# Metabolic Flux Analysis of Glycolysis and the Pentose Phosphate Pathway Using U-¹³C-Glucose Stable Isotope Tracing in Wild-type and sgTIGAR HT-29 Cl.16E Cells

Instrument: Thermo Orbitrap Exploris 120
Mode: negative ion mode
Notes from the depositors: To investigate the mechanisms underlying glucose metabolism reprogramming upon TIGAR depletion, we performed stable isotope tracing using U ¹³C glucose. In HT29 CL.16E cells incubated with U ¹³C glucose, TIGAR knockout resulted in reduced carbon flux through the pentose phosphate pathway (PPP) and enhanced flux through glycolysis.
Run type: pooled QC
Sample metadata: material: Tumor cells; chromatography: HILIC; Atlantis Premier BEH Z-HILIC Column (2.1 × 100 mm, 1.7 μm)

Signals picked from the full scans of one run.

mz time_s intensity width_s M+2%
771.063 247 2.5e5 1 -
505.106 247 2.5e5 1 -
223.933 247 2.3e5 1 -
809.019 247 1.9e5 1 -
229.987 247 1.8e5 1 -
521.033 248 6.4e5 2 -
253.145 248 3.3e5 2 -
630.121 248 3.1e5 1 -
131.035 248 2.8e5 6 -
190.072 248 2.7e5 2 -
158.939 248 2.6e5 3 -
396.019 248 6.1e5 2 -
374.094 248 5.2e5 3 -
543.015 248 4.1e5 2 -
185.093 248 2.8e5 2 -
727.968 248 2.7e5 2 -
587.026 248 2.5e5 2 -
418.001 248 1.5e6 1 -
424.055 248 1.2e6 1 -
564.997 248 1.1e6 1 -
168.989 248 1.0e6 10 -
125.005 248 9.8e5 2 -
571.052 248 8.3e5 1 -
106.981 248 5.1e5 1 -
210.981 248 4.6e5 1 -
72.009 248 3.6e5 1 -
577.107 248 3.5e5 1 -
430.110 248 3.4e5 1 -
81.953 248 2.6e5 2 -
94.981 248 2.3e5 1 -
80.965 248 2.2e5 1 -
239.060 248 1.9e5 1 -
161.046 248 1.2e6 2 -
112.052 248 1.1e6 3 -
311.099 248 1.1e6 1 -
203.029 248 7.0e5 1 -
113.024 248 6.9e5 1 -
119.017 248 6.0e5 1 -
181.966 248 5.1e5 1 -
134.047 248 4.8e5 10 -
71.014 248 4.2e5 2 -
89.037 248 3.7e5 1 -
543.058 248 2.4e5 1 -
674.079 249 1.1e6 1 -
485.003 249 8.7e5 1 -
208.006 249 7.7e5 1 -
944.038 249 1.3e6 1 -
950.093 249 1.2e6 2 -
895.018 249 8.1e5 2 -
143.991 249 6.7e5 1 -
800.049 250 1.5e6 6 -
291.007 250 1.5e6 10 -
127.001 250 1.2e6 3 -
772.997 250 1.1e6 7 -
282.976 250 1.1e6 4 -
118.970 250 1.4e6 2 -
610.988 250 1.1e6 3 -
528.985 250 1.0e6 4 -
850.025 250 9.5e5 2 -
364.979 250 1.3e6 3 -
198.976 250 1.2e6 2 -
446.982 250 9.5e5 2 -
455.014 251 1.6e6 4 -
1031.567 251 1.3e6 5 -
990.565 251 1.2e6 3 -
79.561 251 1.8e6 2 -
505.100 251 1.7e6 3 -
537.017 251 1.6e6 5 -
607.232 251 1.1e6 8 -
423.097 251 1.3e6 1 -
669.106 251 1.1e6 1 -
308.031 251 8.4e5 2 -
981.296 251 7.3e5 2 -
469.049 251 1.6e6 8 -
305.032 252 1.8e6 5 -
76.897 252 8.3e5 2 -
701.022 252 1.7e6 4 -
373.011 252 1.6e6 6 -
879.546 252 1.3e6 8 -
921.048 252 1.2e6 6 -
607.221 252 9.4e5 4 -
158.260 252 5.0e5 2 -
554.040 252 1.6e6 12 -
345.015 252 1.1e6 6 -
692.991 252 1.0e6 5 -
1014.531 252 1.2e6 7 -
472.037 253 1.1e6 9 -
211.001 253 9.5e5 1 -
97.784 253 5.5e5 5 -
88.672 253 1.0e6 10 -
203.074 253 1.4e6 4 -
137.759 253 8.1e5 4 -
158.260 254 6.1e5 1 -
619.020 254 1.7e6 12 -
106.784 254 1.5e6 7 -
117.258 254 6.9e5 5 -
390.034 254 1.3e6 7 -
891.526 254 9.2e5 3 -
964.056 254 8.0e5 2 -
76.256 254 8.0e5 7 -
607.238 254 1.1e6 2 -
1043.552 255 1.5e6 9 -
973.530 255 1.5e6 10 -
714.997 255 1.4e6 4 -
1045.056 255 7.8e5 4 -
891.025 255 1.5e6 8 -
932.528 255 1.0e6 7 -
223.013 255 1.0e6 6 -
365.031 256 6.5e5 2 -
137.759 256 6.1e5 1 -
70.449 256 1.8e6 6 -
469.012 256 1.1e6 7 -
198.975 256 8.1e5 4 -
715.006 256 7.4e5 3 -
124.002 256 1.2e6 14 -
591.024 256 1.0e6 11 -
529.070 257 7.3e5 6 -
308.031 257 6.2e5 2 -
446.982 257 4.8e5 1 -
740.003 258 1.2e6 6 -
223.027 258 8.5e5 1 -
142.023 258 7.7e5 2 -
904.009 258 1.4e6 12 -
600.031 258 8.4e5 2 -
984.519 258 5.3e5 3 -
895.018 258 9.9e5 7 -
764.037 258 6.2e5 1 -
1003.553 258 6.1e5 4 -
209.004 258 4.6e5 2 -
108.012 258 8.4e5 2 -
518.028 258 7.8e5 2 -
190.016 259 8.5e5 3 -
354.022 259 8.4e5 2 -
76.256 259 5.7e5 2 -
427.019 259 1.5e6 8 -
682.034 259 7.9e5 2 -
693.075 259 4.7e5 4 -
492.990 259 1.5e6 14 -
977.021 259 6.2e5 2 -
568.009 259 5.4e5 4 -
328.985 259 6.4e5 5 -
986.012 260 1.5e6 8 -
79.561 260 1.0e6 2 -
944.007 260 9.1e5 9 -
650.013 260 7.7e5 6 -
633.008 260 7.0e5 3 -
99.006 260 5.8e5 6 -
879.545 260 4.9e5 2 -
813.015 260 1.5e6 12 -
1014.531 260 1.2e6 5 -
985.510 260 7.4e5 6 -
933.029 260 5.0e5 3 -
143.024 260 3.6e5 1 -
1026.511 260 8.1e5 7 -
141.025 260 6.3e5 6 -
903.507 260 5.5e5 4 -
305.038 261 6.7e5 2 -
607.238 261 5.9e5 4 -
611.073 261 5.1e5 3 -
775.079 261 4.9e5 3 -
921.049 261 3.9e5 2 -
718.013 261 3.3e5 1 -
241.093 261 6.4e5 4 -
862.505 261 6.1e5 5 -
365.032 261 4.6e5 5 -
76.256 261 4.0e5 2 -
181.029 261 3.4e5 2 -
944.509 261 7.2e5 4 -
223.013 261 6.4e5 3 -
283.029 261 5.8e5 5 -
485.003 262 1.3e6 11 -
307.998 262 5.5e5 11 -
651.009 262 2.3e5 4 -
1026.010 262 1.1e6 2 -
797.066 262 3.3e5 2 -
483.133 262 3.0e5 2 -
410.987 262 1.7e6 14 -
423.112 262 7.9e5 2 -
780.001 262 6.8e5 7 -
821.504 262 5.6e5 2 -
987.014 262 4.3e5 3 -
836.977 262 3.6e5 8 -
961.001 262 3.5e5 2 -
203.023 262 2.1e5 2 -
862.004 263 1.2e6 6 -
116.972 263 9.1e5 8 -
902.066 263 5.2e5 5 -
529.038 263 3.2e5 4 -
305.014 263 6.7e5 2 -
112.052 263 5.6e5 46 -
996.990 263 5.2e5 4 -
977.021 263 4.7e5 6 -
823.008 263 4.1e5 5 -
783.026 263 2.8e5 2 -
481.983 263 2.7e5 4 -
656.057 263 1.2e6 5 -
447.035 263 7.0e5 6 -
99.006 263 6.1e5 7 -
472.004 263 5.9e5 9 -
1003.051 263 3.0e5 4 -
143.024 263 2.1e5 2 -
403.000 264 7.2e5 11 -
791.982 264 6.8e5 7 -
955.988 264 5.3e5 4 -
1037.990 264 4.6e5 2 -
668.977 264 2.1e5 6 -
305.079 264 5.3e5 5 -
248.037 264 3.6e5 3 -
833.485 264 3.1e5 6 -
82.003 264 2.7e5 2 -
166.034 264 2.0e5 2 -
410.048 264 9.7e5 6 -
320.997 264 3.4e5 8 -
896.021 264 2.2e5 5 -
149.046 264 2.0e5 2 -
873.985 264 7.1e5 4 -
709.978 264 3.8e5 3 -
697.998 264 3.6e5 2 -
926.967 265 7.0e5 7 -
627.018 265 2.5e5 3 -
992.995 265 2.3e5 2 -
305.038 265 1.9e5 2 -
202.074 265 1.9e5 2 -
1000.983 265 1.8e5 5 -
738.060 265 9.4e5 6 -
914.986 265 5.7e5 6 -
832.983 265 5.5e5 6 -
918.980 265 3.6e5 7 -
860.995 265 3.2e5 7 -
1038.492 265 2.7e5 2 -
101.061 265 2.2e5 4 -
156.991 265 2.1e5 5 -
844.964 265 4.9e5 8 -
984.069 265 2.6e5 4 -
744.065 265 2.0e5 3 -
1032.931 265 1.8e5 6 -
328.045 265 6.1e5 5 -
636.010 265 4.0e5 8 -
910.993 265 3.5e5 3 -
792.483 265 3.3e5 5 -
463.012 265 3.1e5 5 -
657.060 265 2.2e5 2 -
937.002 265 2.0e5 1 -
492.051 266 1.4e6 6 -
574.054 266 1.1e6 6 -
750.980 266 7.4e5 5 -
874.486 266 4.7e5 5 -
100.040 266 3.1e5 6 -
1010.035 266 1.9e5 2 -
799.969 266 1.8e5 5 -
820.063 266 7.3e5 7 -
915.488 266 3.3e5 4 -
938.082 266 2.9e5 5 -
590.968 266 2.3e5 5 -
411.991 266 2.2e5 4 -
881.972 266 2.2e5 4 -
486.007 266 2.1e5 5 -
1020.950 266 1.9e5 4 -
863.005 266 1.9e5 1 -
800.016 266 1.8e5 3 -
201.025 266 1.3e6 10 -
967.968 266 3.8e5 4 -
783.026 266 1.9e5 3 -
70.338 267 1.3e6 2 -
754.973 267 4.6e5 6 -
778.992 267 2.7e5 8 -
194.989 267 2.1e5 7 -
721.959 267 1.9e5 4 -
143.991 267 1.5e6 7 -
554.007 267 6.7e5 8 -
718.013 267 3.3e5 6 -
840.970 267 1.8e5 6 -
1008.970 267 7.0e5 6 -
938.948 267 2.6e5 2 -
963.974 267 1.9e5 2 -
225.994 267 6.0e5 5 -
672.971 267 3.5e5 9 -
762.961 267 3.2e5 4 -
845.466 267 2.3e5 2 -
934.955 267 1.9e5 3 -
979.949 267 1.9e5 3 -
168.989 268 6.8e5 12 -
390.001 268 6.8e5 11 -
235.974 268 3.9e5 50 -
885.965 268 3.8e5 7 -
803.962 268 3.0e5 3 -
696.989 268 2.7e5 5 -
335.148 268 1.9e5 5 -
143.991 268 1.5e6 2 -
119.017 268 6.8e5 6 -
223.028 268 5.5e5 4 -
758.967 268 2.0e5 3 -
525.144 269 2.0e5 2 -
243.049 269 2.0e5 4 -
143.991 269 1.6e6 2 -
281.088 269 2.4e5 4 -
614.986 269 2.1e5 5 -
443.141 269 5.2e5 4 -
113.024 269 3.1e5 6 -
159.002 269 2.9e5 1 -
506.136 270 2.9e5 3 -
187.098 270 2.6e5 3 -
302.065 270 2.4e5 2 -
836.014 270 3.2e5 1 -
165.040 270 1.0e6 1 -
648.046 270 7.5e5 2 -
754.010 270 4.6e5 2 -
672.007 270 4.6e5 1 -
730.049 270 3.7e5 2 -
918.017 270 2.1e5 1 -
320.034 271 1.8e6 4 -
402.037 271 1.5e6 4 -
119.017 271 1.3e6 3 -
484.040 271 1.1e6 2 -
566.043 271 9.1e5 2 -
238.031 271 8.3e5 4 -
590.004 271 2.8e5 2 -
524.033 271 2.1e5 4 -
663.057 271 5.4e5 3 -
177.040 271 4.2e5 1 -
687.018 271 3.7e5 4 -
769.022 271 3.5e5 2 -
851.024 271 2.2e5 2 -
259.091 271 1.7e6 4 -
75.028 271 1.0e6 1 -
85.029 271 2.9e5 6 -
298.130 271 2.7e5 8 -
222.030 271 2.4e5 2 -
745.060 271 2.4e5 2 -
866.035 271 2.1e5 3 -
220.008 271 2.1e5 7 -
261.053 271 1.6e6 2 -
135.030 271 1.5e6 2 -
249.016 271 8.8e5 11 -
499.051 271 7.8e5 3 -
581.054 271 7.5e5 3 -
112.986 271 5.9e5 19 -
678.068 271 5.4e5 3 -
83.025 271 3.9e5 6 -
702.029 271 3.2e5 3 -
299.008 271 3.0e5 2 -
760.071 271 2.5e5 3 -
605.015 271 2.2e5 4 -
268.053 271 1.9e5 2 -
290.088 271 1.9e5 3 -
620.026 271 1.8e5 3 -
881.046 271 1.8e5 3 -
335.045 272 1.0e6 3 -
292.065 272 6.5e5 2 -
596.065 272 6.3e5 2 -
432.059 272 6.0e5 2 -
161.046 272 4.4e5 5 -
134.047 272 4.2e5 23 -
416.141 272 3.1e5 2 -
131.983 272 2.5e5 4 -
75.022 272 2.4e5 2 -
186.038 272 2.3e5 2 -
181.072 272 2.0e5 4 -
790.093 272 1.9e5 2 -
216.036 272 1.8e5 3 -
172.958 272 1.6e6 3 -
89.024 272 1.3e6 8 -
417.048 272 1.1e6 3 -
514.062 272 7.1e5 2 -
75.009 272 5.6e5 5 -
253.042 272 4.9e5 2 -
350.056 272 4.6e5 2 -
693.079 272 3.9e5 2 -
611.076 272 3.8e5 2 -
784.032 272 3.4e5 3 -
72.009 272 3.2e5 4 -
799.044 272 3.2e5 2 -
124.007 272 3.1e5 4 -
708.090 272 2.5e5 2 -
775.082 272 2.5e5 2 -
717.040 272 2.4e5 2 -
251.076 272 2.3e5 3 -
130.051 272 2.1e5 3 -
814.055 272 1.9e5 2 -
539.043 272 1.9e5 3 -
178.984 272 1.0e6 3 -
116.929 272 5.5e5 5 -
342.057 272 5.4e5 2 -
130.087 272 4.7e5 12 -
232.925 272 3.0e5 4 -
529.073 272 2.9e5 2 -
129.019 272 2.9e5 5 -
156.944 272 1.8e5 3 -
211.001 272 1.1e6 3 -
170.043 272 6.2e5 2 -
152.996 272 5.5e5 2 -
460.167 272 3.6e5 4 -
330.021 272 2.8e5 2 -
101.024 272 2.8e5 4 -
256.961 272 2.8e5 3 -
377.086 272 1.9e5 4 -
127.051 273 1.4e6 1 -
185.054 273 9.2e5 3 -
179.056 273 7.8e5 4 -
280.029 273 7.1e5 6 -
